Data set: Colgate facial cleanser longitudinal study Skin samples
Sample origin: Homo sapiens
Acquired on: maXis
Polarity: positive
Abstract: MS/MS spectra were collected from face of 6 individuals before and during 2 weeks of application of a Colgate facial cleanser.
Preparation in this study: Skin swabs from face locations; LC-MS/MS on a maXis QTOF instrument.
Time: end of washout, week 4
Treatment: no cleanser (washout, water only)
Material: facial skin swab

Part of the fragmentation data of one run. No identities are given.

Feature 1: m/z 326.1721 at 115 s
(75.026,0.03);(117.095,0.03);(123.079,0.04);(124.088,0.04);(156.071,0.04);(178.112,0.03);(189.007,0.02);(197.076,0.02);(211.141,0.06);(215.141,0.03);(223.105,0.03);(236.169,0.02);(243.075,0.04);(249.114,0.02);(262.150,0.03);(264.162,0.03);(269.190,0.03);(270.099,0.03);(275.220,0.02);(279.000,0.02);(280.112,0.02);(280.164,0.49);(281.172,0.07);(282.182,0.03);(285.282,0.06);(286.283,0.07);(287.086,0.02);(298.169,0.02);(303.289,0.03);(307.129,0.03);(310.086,0.03);(324.116,0.02);(324.207,0.03);(326.168,1.00)

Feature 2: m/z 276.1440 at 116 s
(86.095,0.16);(112.077,0.37);(116.035,1.00);(121.039,0.26);(157.094,0.21);(162.039,0.96);(163.037,0.37);(164.044,0.34);(169.087,0.21);(175.107,0.32);(206.098,0.09);(215.133,0.20);(216.082,0.18);(228.132,0.32);(229.100,0.20);(230.054,0.08);(231.051,0.17);(235.087,0.29);(236.018,0.29);(236.078,0.24);(243.118,0.26);(249.038,0.22);(255.020,0.29);(257.141,0.25);(258.149,0.18);(271.942,0.19)

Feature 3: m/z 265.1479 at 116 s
(120.083,0.15);(123.055,0.17);(139.035,0.14);(139.052,0.12);(193.047,0.11);(194.091,0.15);(207.072,0.25);(223.093,0.15);(234.959,0.11);(246.170,0.12);(247.130,0.07);(263.129,0.12);(265.145,1.00)

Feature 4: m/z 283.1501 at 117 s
(84.087,0.12);(103.074,0.11);(109.067,0.07);(133.090,0.14);(139.109,0.08);(149.057,0.09);(153.095,0.09);(167.101,0.11);(177.072,0.03);(180.065,0.09);(189.117,0.13);(193.080,0.09);(198.116,0.07);(199.168,0.15);(204.995,0.09);(214.951,0.07);(223.090,0.22);(225.221,0.14);(243.231,0.20);(251.243,0.07);(261.235,0.06);(263.235,0.10);(265.137,0.14);(267.121,0.05);(267.169,0.07);(281.137,0.06);(281.147,0.09);(283.151,1.00)

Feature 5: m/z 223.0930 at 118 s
(159.970,0.02);(176.113,0.02);(177.090,0.03);(188.003,0.04);(190.160,0.03);(200.097,0.04);(205.078,0.04);(223.091,1.00)

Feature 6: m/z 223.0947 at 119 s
(130.104,1.00);(143.084,0.60);(155.079,0.97);(163.076,0.35);(165.078,0.85);(177.051,0.17);(200.951,0.71);(207.117,0.74);(207.152,0.78)

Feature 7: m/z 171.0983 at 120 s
(111.084,0.08);(135.115,0.08);(148.980,0.08);(171.100,1.00)

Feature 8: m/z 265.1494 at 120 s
(120.062,0.29);(120.079,0.41);(121.079,0.21);(135.069,0.14);(140.064,0.18);(149.057,0.17);(161.077,0.15);(175.068,0.12);(185.055,0.14);(193.006,0.16);(193.071,0.19);(194.096,0.19);(203.090,0.16);(203.110,0.12);(205.147,0.12);(206.083,0.26);(221.982,0.12);(241.105,0.12);(242.064,0.17);(245.168,0.10);(247.082,0.12);(247.126,0.17);(265.148,1.00)

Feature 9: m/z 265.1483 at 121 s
(96.088,0.16);(107.050,0.08);(107.068,0.11);(120.078,0.33);(121.084,0.11);(125.063,0.09);(158.106,0.10);(158.969,0.03);(159.115,0.08);(165.088,0.11);(166.089,0.13);(175.104,0.09);(184.115,0.10);(185.077,0.04);(187.078,0.11);(206.089,0.16);(221.081,0.07);(223.094,0.11);(229.124,0.17);(248.155,0.09);(263.126,0.13);(265.147,1.00)

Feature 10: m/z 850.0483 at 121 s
(173.991,0.08);(175.987,0.05);(228.912,0.04);(236.970,0.03);(247.943,0.05);(280.122,0.05);(292.019,0.04);(330.978,0.03);(340.920,0.03);(360.936,0.03);(389.984,0.03);(401.063,0.05);(431.946,0.07);(452.960,0.04);(460.993,0.03);(471.952,0.03);(511.112,0.03);(523.958,0.05);(543.958,0.05);(563.971,0.08);(564.955,0.04);(593.169,0.03);(655.975,0.05);(675.984,0.09);(676.991,0.04);(694.982,0.03);(695.986,0.04);(807.999,1.00);(809.012,0.19);(822.055,0.03);(847.256,0.05);(850.049,0.33)

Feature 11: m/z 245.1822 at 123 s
(85.025,0.12);(86.093,0.19);(90.052,0.07);(95.082,0.09);(132.027,1.00);(153.087,0.08);(156.079,0.09);(174.023,0.09);(191.106,0.10);(199.178,0.07);(201.123,0.14);(209.142,0.07);(211.130,0.06);(212.097,0.13);(212.137,0.08);(226.176,0.11);(228.144,0.07);(229.142,0.11);(245.180,0.55)

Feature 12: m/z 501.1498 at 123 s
(137.058,0.10);(193.041,0.09);(210.069,0.06);(225.104,0.11);(241.093,0.09);(241.137,0.10);(257.176,0.02);(259.075,0.07);(271.091,0.08);(272.089,0.15);(278.001,0.04);(295.116,0.09);(299.069,0.09);(299.102,0.17);(299.138,0.07);(311.180,0.15);(317.085,0.08);(335.111,0.12);(342.092,0.09);(366.047,0.09);(371.112,0.11);(378.073,0.09);(382.193,0.17);(413.207,0.10);(429.218,0.07);(448.984,0.09);(464.176,0.07);(467.217,0.07);(487.500,0.02);(495.962,0.04);(499.129,0.05);(499.195,0.07);(499.303,0.07);(501.147,1.00)

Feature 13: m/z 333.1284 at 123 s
(106.051,0.07);(130.062,0.24);(137.057,0.36);(138.064,0.26);(139.035,0.29);(145.063,0.26);(149.059,1.00);(150.058,0.26);(167.068,0.97);(170.058,0.13);(173.101,0.25);(177.050,0.13);(188.066,0.51);(189.163,0.32);(194.112,0.22);(199.161,0.21);(202.122,0.15);(205.096,0.46);(212.040,0.10);(229.100,0.24);(234.098,0.08);(235.118,0.28);(248.128,0.10);(257.154,0.18);(270.123,0.17);(277.199,0.09);(289.062,0.17);(303.133,0.24);(309.222,0.05);(316.130,0.27);(317.103,0.11);(331.201,0.25);(331.224,0.19)

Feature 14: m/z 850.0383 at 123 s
(123.048,0.09);(166.037,0.09);(183.070,0.09);(234.935,0.08);(245.927,0.10);(271.024,0.09);(272.080,0.10);(299.927,0.13);(319.861,0.08);(319.935,0.09);(359.963,0.10);(369.973,0.10);(370.214,0.10);(451.896,0.11);(480.034,0.09);(499.134,0.10);(539.221,0.11);(543.827,0.09);(543.962,0.11);(563.910,0.12);(675.891,0.13);(675.937,0.20);(676.942,0.17);(695.999,0.14);(696.774,0.11);(807.778,0.15);(807.836,0.25);(807.941,0.50);(807.982,0.45);(808.035,1.00);(808.891,0.14);(808.948,0.12);(809.049,0.16);(809.907,0.10);(810.019,0.13);(850.050,0.26)

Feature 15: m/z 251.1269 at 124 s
(93.071,0.70);(151.115,0.73);(166.065,0.75);(175.111,0.77);(191.040,0.74);(233.004,0.48);(235.083,0.85);(235.108,0.78);(239.069,1.00)

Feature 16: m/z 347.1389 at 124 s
(103.047,0.06);(110.033,0.05);(125.068,0.05);(132.095,0.05);(149.066,0.06);(153.059,0.09);(154.002,0.06);(154.062,0.07);(171.111,0.05);(176.086,0.07);(181.054,0.06);(182.082,0.08);(185.084,1.00);(186.087,0.12);(194.039,0.08);(200.107,0.05);(205.075,0.06);(210.064,0.09);(212.081,0.09);(216.094,0.07);(223.118,0.07);(227.182,0.08);(228.178,0.08);(232.093,0.06);(233.058,0.05);(250.100,0.06);(265.101,0.05);(269.088,0.08);(274.059,0.06);(292.206,0.07);(305.244,0.06);(328.149,0.05);(328.221,0.07);(329.154,0.07);(330.147,0.05);(345.105,0.05)

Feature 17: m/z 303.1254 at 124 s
(107.085,0.05);(116.065,0.07);(132.103,0.06);(137.058,1.00);(138.062,0.10);(144.067,0.09);(160.051,0.05);(179.069,0.04);(179.087,0.05);(181.020,0.05);(188.069,0.06);(194.941,0.08);(196.056,0.06);(213.073,0.06);(221.132,0.07);(225.079,0.08);(254.050,0.06);(258.126,0.06);(259.102,0.07);(266.172,0.06);(273.105,0.05);(275.992,0.03);(281.945,0.08);(284.134,0.05);(284.182,0.09);(285.181,0.09);(286.103,0.03);(287.149,0.04);(301.109,0.06);(303.127,0.11)

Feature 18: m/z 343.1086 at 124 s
(93.075,0.17);(97.028,0.25);(103.028,0.30);(105.036,0.23);(116.065,0.32);(163.058,1.00);(165.060,0.26);(173.108,0.22);(181.053,0.47);(184.021,0.21);(189.045,0.31);(191.064,0.21);(193.051,0.28);(211.069,0.25);(212.066,0.14);(221.095,0.18);(227.164,0.35);(234.021,0.20);(237.052,0.13);(246.149,0.20);(248.076,0.11);(267.081,0.13);(273.113,0.27);(285.063,0.14);(288.168,0.16);(296.985,0.17);(298.312,0.06);(299.090,0.20);(300.089,0.18);(316.093,0.24);(319.159,0.17);(324.157,0.21);(327.136,0.23);(341.122,0.16);(341.162,0.38);(343.108,0.69)

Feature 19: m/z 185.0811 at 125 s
(96.022,0.29);(96.084,0.23);(97.097,0.35);(109.071,0.30);(112.076,0.29);(117.989,0.32);(143.967,0.23);(153.065,1.00);(154.057,0.21);(163.105,0.29);(166.108,0.08);(167.031,0.39);(167.096,0.26);(168.099,0.33);(168.127,0.31);(181.139,0.46)

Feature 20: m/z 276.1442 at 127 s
(88.037,0.21);(116.036,0.30);(117.042,0.15);(126.093,0.23);(139.075,0.16);(146.033,0.14);(156.074,0.19);(162.040,0.73);(169.058,0.17);(189.094,0.17);(217.065,0.09);(218.109,0.14);(220.960,0.09);(221.155,0.07);(230.141,0.28);(242.148,0.16);(253.005,0.14);(257.069,0.09);(257.251,0.21);(259.209,0.15);(271.096,0.11);(274.175,0.15);(276.145,1.00)

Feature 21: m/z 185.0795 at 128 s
(97.991,0.06);(107.079,0.03);(113.962,0.06);(123.044,0.07);(138.126,0.05);(141.048,0.06);(151.083,0.07);(153.055,0.06);(154.059,0.19);(155.108,0.08);(167.115,0.11);(181.013,0.06);(185.078,1.00)

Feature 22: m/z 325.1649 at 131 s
(94.019,0.62);(121.041,0.68);(152.138,0.37);(167.096,0.22);(183.064,0.46);(186.092,0.92);(187.085,0.76);(189.033,0.62);(190.081,0.56);(200.186,0.21);(225.107,0.43);(228.109,0.51);(235.099,0.79);(239.138,0.51);(245.145,0.53);(247.126,0.59);(266.100,0.46);(267.076,1.00);(274.136,0.26);(276.088,0.46);(280.162,0.48);(281.143,0.79);(283.109,0.63);(301.145,0.34);(305.156,0.29);(306.230,0.49);(307.136,0.64);(307.222,0.86);(323.141,0.90);(323.260,0.74)

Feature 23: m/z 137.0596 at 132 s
(136.073,0.10);(137.022,0.24);(137.059,1.00)

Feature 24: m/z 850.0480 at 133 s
(169.034,0.05);(175.987,0.06);(225.086,0.05);(227.926,0.06);(259.094,0.07);(266.003,0.05);(272.028,0.06);(276.971,0.06);(299.933,0.08);(299.981,0.06);(319.935,0.07);(352.010,0.05);(365.117,0.06);(381.061,0.05);(391.937,0.07);(431.951,0.09);(432.940,0.05);(449.142,0.05);(462.211,0.05);(471.194,0.06);(471.956,0.05);(501.009,0.05);(501.158,0.30);(502.156,0.20);(521.970,0.07);(543.957,0.14);(552.008,0.06);(561.952,0.06);(577.017,0.06);(593.199,0.07);(635.959,0.05);(675.974,0.10);(696.007,0.05);(808.003,1.00);(809.018,0.24);(850.043,0.48)

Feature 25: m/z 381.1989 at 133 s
(107.083,0.22);(123.046,0.23);(125.098,0.24);(131.032,0.17);(139.046,0.20);(147.076,0.22);(156.073,0.18);(160.134,0.31);(164.070,0.29);(167.071,0.21);(173.130,0.23);(176.097,0.35);(183.098,0.24);(197.083,0.28);(197.119,0.21);(201.123,0.20);(209.087,0.22);(211.057,0.17);(225.104,0.14);(241.142,0.19);(249.091,0.16);(254.906,0.13);(283.016,0.19);(285.213,0.21);(291.228,0.15);(295.104,0.13);(296.049,0.15);(319.144,0.15);(326.160,0.19);(338.092,0.23);(339.052,0.20);(343.192,0.17);(361.148,0.24);(379.191,0.17);(379.226,0.33);(381.204,1.00)

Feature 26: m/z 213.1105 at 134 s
(83.020,0.19);(96.046,0.11);(99.044,0.16);(100.043,0.12);(107.052,0.31);(131.929,0.09);(152.112,0.13);(162.011,0.11);(163.071,0.29);(164.985,0.04);(167.071,1.00);(169.076,0.10);(180.077,0.19);(195.094,0.25);(213.109,0.75)

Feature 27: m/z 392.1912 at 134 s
(102.053,0.46);(110.068,0.19);(113.130,0.18);(127.038,0.32);(148.063,0.18);(153.051,0.18);(163.084,0.28);(167.069,0.37);(168.031,0.18);(170.061,0.26);(181.078,0.15);(182.092,0.18);(183.096,0.16);(191.065,0.20);(195.057,0.14);(195.104,0.28);(208.101,0.15);(211.132,0.14);(213.110,1.00);(231.099,0.24);(251.110,0.25);(261.150,0.13);(267.046,0.18);(277.055,0.22);(280.160,0.13);(284.191,0.28);(289.054,0.18);(317.103,0.15);(327.072,0.15);(327.171,0.19);(329.157,0.16);(370.191,0.21);(372.161,0.16);(375.189,0.20);(390.129,0.27);(390.219,0.14)

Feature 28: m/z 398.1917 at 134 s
(120.083,0.19);(139.050,0.10);(167.069,0.18);(168.076,0.18);(185.169,0.19);(191.064,0.10);(200.131,0.15);(209.097,0.32);(234.074,0.18);(234.094,0.26);(235.097,0.16);(249.097,0.17);(251.135,0.13);(252.040,0.10);(269.114,0.09);(278.732,0.08);(285.118,0.21);(287.104,0.18);(309.078,0.11);(316.165,0.32);(319.177,0.23);(323.115,0.18);(326.152,0.07);(334.159,0.15);(337.173,0.20);(349.954,0.07);(352.192,0.35);(356.191,0.18);(379.179,0.16);(380.196,0.29);(380.851,0.08);(381.235,0.11);(382.140,0.11);(396.164,0.14);(396.219,0.38);(398.194,1.00)

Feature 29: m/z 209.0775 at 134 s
(121.074,0.12);(125.987,0.12);(157.099,0.11);(163.038,0.09);(175.106,0.13);(178.061,0.11);(181.044,0.11);(194.060,0.14);(195.063,0.03);(209.081,1.00)

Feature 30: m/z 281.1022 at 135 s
(97.027,0.19);(111.080,0.23);(124.994,0.26);(160.076,0.19);(167.073,0.13);(173.115,0.17);(177.169,0.22);(179.139,0.16);(184.069,0.14);(185.078,0.16);(188.066,0.20);(189.052,0.25);(192.077,0.21);(203.067,0.16);(209.077,0.23);(210.006,0.18);(219.018,0.13);(219.109,0.24);(220.074,0.13);(221.081,0.16);(223.072,0.21);(232.056,0.22);(235.091,0.37);(237.027,0.17);(243.014,0.17);(251.085,0.13);(257.039,0.18);(262.193,0.25);(263.089,1.00);(263.132,0.19);(263.234,0.14);(265.138,0.16);(274.108,0.14);(275.157,0.14);(279.113,0.14);(279.196,0.18)

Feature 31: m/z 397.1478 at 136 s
(132.097,0.13);(152.050,0.15);(161.048,0.24);(167.068,0.65);(182.057,0.15);(185.084,0.17);(209.061,0.15);(209.082,0.15);(211.105,0.31);(215.131,0.21);(233.038,0.28);(253.061,0.14);(259.042,0.22);(265.093,0.25);(272.158,0.13);(277.987,0.26);(280.011,0.17);(282.103,0.14);(283.081,0.26);(291.170,0.14);(298.158,0.20);(303.181,0.13);(307.116,0.13);(307.156,0.13);(329.176,0.18);(335.172,0.17);(340.161,0.19);(341.176,0.15);(352.188,1.00);(360.194,0.16);(361.169,0.22);(363.140,0.18);(380.059,0.19);(395.125,0.13);(395.159,0.25);(395.233,0.25)

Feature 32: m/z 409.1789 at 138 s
(89.057,0.80);(111.075,0.57);(113.131,0.86);(121.034,0.60);(166.082,1.00);(181.044,0.41);(185.094,0.51);(202.071,0.39);(210.063,0.57);(216.065,0.43);(223.091,0.74);(233.167,0.50);(235.087,0.62);(239.199,0.47);(251.072,0.33);(251.119,0.49);(257.063,0.47);(264.170,0.56);(265.033,0.58);(278.166,0.85);(281.124,0.49);(299.053,0.55);(309.212,0.40);(317.219,0.94);(321.123,0.45);(323.195,0.62);(324.980,0.56);(326.120,0.40);(329.158,0.34);(343.166,0.91);(360.157,0.72);(365.153,0.43);(371.189,0.40);(386.075,0.45);(391.175,0.64);(407.171,0.31)

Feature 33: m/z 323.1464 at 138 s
(135.111,0.10);(153.052,0.19);(170.055,0.32);(175.082,0.24);(176.119,0.20);(179.100,0.28);(191.036,0.24);(192.044,0.24);(194.088,0.15);(205.117,0.19);(211.060,0.35);(231.168,0.26);(235.012,0.22);(261.103,0.15);(266.080,0.27);(271.009,0.14);(287.078,0.10);(295.090,0.20);(300.138,0.20);(301.011,0.15);(304.189,0.22);(305.091,0.15);(306.163,0.31);(307.144,0.17);(307.205,0.25);(318.711,0.10);(319.145,0.23);(319.969,0.13);(321.145,0.27);(321.191,0.22);(321.338,0.05);(323.144,1.00)

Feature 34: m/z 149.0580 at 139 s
(120.096,0.54);(121.052,0.77);(131.993,1.00);(144.980,0.68)

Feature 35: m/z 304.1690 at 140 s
(98.060,0.27);(123.047,0.17);(125.096,0.07);(130.063,0.11);(137.054,0.12);(139.048,0.17);(141.020,0.11);(159.089,0.12);(160.091,0.27);(171.112,0.31);(173.054,0.21);(178.078,0.21);(187.104,0.15);(188.074,0.39);(188.975,0.09);(205.098,0.33);(213.136,0.03);(225.088,0.15);(244.136,0.08);(245.079,0.16);(255.104,0.21);(258.144,0.20);(267.166,0.14);(270.097,0.14);(275.112,0.04);(279.162,0.03);(287.046,0.25);(287.130,0.26);(288.138,0.37);(302.139,0.35);(302.166,0.13);(302.202,0.11);(304.165,1.00)

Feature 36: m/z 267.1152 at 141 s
(109.091,0.14);(109.105,0.16);(111.050,0.13);(139.034,0.04);(139.085,0.11);(139.121,0.16);(159.076,0.11);(167.073,0.14);(168.099,0.13);(171.110,0.07);(171.131,0.11);(171.816,0.05);(179.099,0.11);(187.062,0.11);(188.070,0.06);(189.089,0.15);(191.099,0.12);(191.116,0.15);(204.068,0.06);(206.040,0.17);(209.069,0.12);(209.106,0.10);(216.073,0.08);(219.122,0.16);(226.182,0.07);(231.090,0.08);(231.127,0.13);(237.111,0.15);(248.126,0.14);(249.106,1.00);(249.151,0.10);(250.103,0.33);(250.201,0.19);(251.078,0.10);(265.097,0.14);(267.117,0.79)

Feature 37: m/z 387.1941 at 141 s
(76.034,0.17);(83.042,0.15);(95.093,0.14);(97.059,0.12);(114.051,0.15);(123.083,0.11);(158.990,0.12);(161.127,0.34);(164.124,0.14);(173.132,0.12);(175.116,0.19);(185.091,0.21);(189.112,0.26);(190.145,0.13);(193.045,0.13);(195.132,0.19);(207.106,0.12);(207.139,1.00);(208.140,0.19);(214.107,0.11);(225.163,0.28);(229.075,0.17);(229.118,0.15);(237.157,0.26);(242.019,0.12);(254.144,0.64);(267.176,0.15);(311.184,0.19);(345.156,0.11);(347.830,0.14);(363.134,0.12);(368.196,0.12);(368.969,0.11);(371.217,0.14);(385.152,0.20);(385.232,0.28)

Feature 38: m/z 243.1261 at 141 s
(84.028,0.24);(101.063,0.13);(103.049,0.20);(106.072,0.15);(110.063,0.30);(129.055,0.20);(132.098,0.68);(133.109,0.27);(139.118,0.25);(143.096,0.22);(169.104,0.36);(184.071,0.31);(189.139,0.25);(194.032,0.29);(197.105,1.00);(207.123,0.20);(207.149,0.32);(217.216,0.05);(225.138,0.06)

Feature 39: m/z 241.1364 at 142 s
(86.093,0.13);(99.039,0.17);(109.101,0.15);(111.044,0.10);(111.084,0.13);(132.102,0.25);(156.076,0.16);(176.996,0.12);(177.028,0.11);(177.088,0.21);(177.122,0.14);(179.140,0.15);(180.104,0.09);(181.031,0.14);(181.082,0.10);(201.173,0.12);(205.112,0.42);(207.132,0.17);(209.085,0.13);(223.082,0.11);(225.132,0.09);(241.134,1.00)

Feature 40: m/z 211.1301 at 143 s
(83.083,0.35);(95.041,0.25);(99.038,0.16);(109.068,0.55);(109.100,0.47);(115.067,0.34);(125.055,0.37);(133.098,0.69);(149.052,1.00);(150.051,0.20);(166.075,0.21);(169.106,0.18);(184.155,0.24);(193.037,0.24);(193.107,0.09);(194.164,0.21)
